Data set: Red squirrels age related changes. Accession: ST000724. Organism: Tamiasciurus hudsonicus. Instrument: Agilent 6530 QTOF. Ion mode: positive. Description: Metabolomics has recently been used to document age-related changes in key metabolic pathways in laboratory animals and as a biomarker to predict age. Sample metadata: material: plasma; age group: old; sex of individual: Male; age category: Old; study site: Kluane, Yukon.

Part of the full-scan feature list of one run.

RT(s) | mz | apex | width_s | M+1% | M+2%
53 | 309.059 | 5.8e3 | 5 | - | -
54 | 55.054 | 1.8e4 | 5 | - | -
54 | 219.094 | 6.2e3 | 6 | - | -
54 | 254.123 | 6.0e3 | 5 | - | -
54 | 155.042 | 5.6e3 | 7 | - | -
54 | 214.066 | 3.2e3 | 7 | - | -
54 | 289.212 | 7.8e3 | 5 | 21 | -
55 | 190.992 | 7.4e3 | 6 | - | -
56 | 189.124 | 9.8e3 | 5 | - | -
56 | 211.104 | 4.4e3 | 3 | - | -
56 | 267.059 | 1.1e4 | 6 | - | -
56 | 139.050 | 1.1e4 | 4 | - | -
56 | 74.024 | 4.1e3 | 5 | - | -
56 | 221.184 | 3.5e3 | 14 | - | -
56 | 124.040 | 3.4e3 | 9 | - | -
56 | 245.077 | 3.0e3 | 3 | - | -
57 | 348.071 | 1.2e4 | 4 | 18 | -
57 | 205.061 | 5.8e3 | 4 | - | -
57 | 212.052 | 4.3e3 | 5 | - | -
57 | 370.056 | 3.4e3 | 4 | - | -
57 | 126.052 | 3.1e3 | 5 | - | -
58 | 173.042 | 5.1e3 | 14 | - | -
58 | 174.046 | 3.9e3 | 5 | - | -
58 | 266.124 | 3.7e3 | 6 | - | -
58 | 233.010 | 2.0e4 | 5 | - | -
58 | 295.066 | 1.5e4 | 11 | - | -
59 | 158.117 | 8.6e3 | 5 | - | -
59 | 113.028 | 3.0e3 | 3 | - | -
60 | 305.207 | 1.8e4 | 4 | 16 | 4
60 | 56.050 | 8.8e3 | 6 | - | -
60 | 102.055 | 6.7e3 | 6 | - | -
60 | 286.098 | 6.4e3 | 6 | - | -
60 | 166.061 | 1.2e4 | 15 | - | -
60 | 123.045 | 6.1e3 | 7 | - | -
60 | 413.106 | 3.7e3 | 13 | - | -
61 | 128.107 | 1.7e4 | 8 | - | -
61 | 263.196 | 9.2e3 | 13 | 18 | -
61 | 231.098 | 3.6e3 | 5 | - | -
61 | 154.047 | 1.2e4 | 4 | - | -
61 | 114.056 | 6.3e3 | 3 | - | -
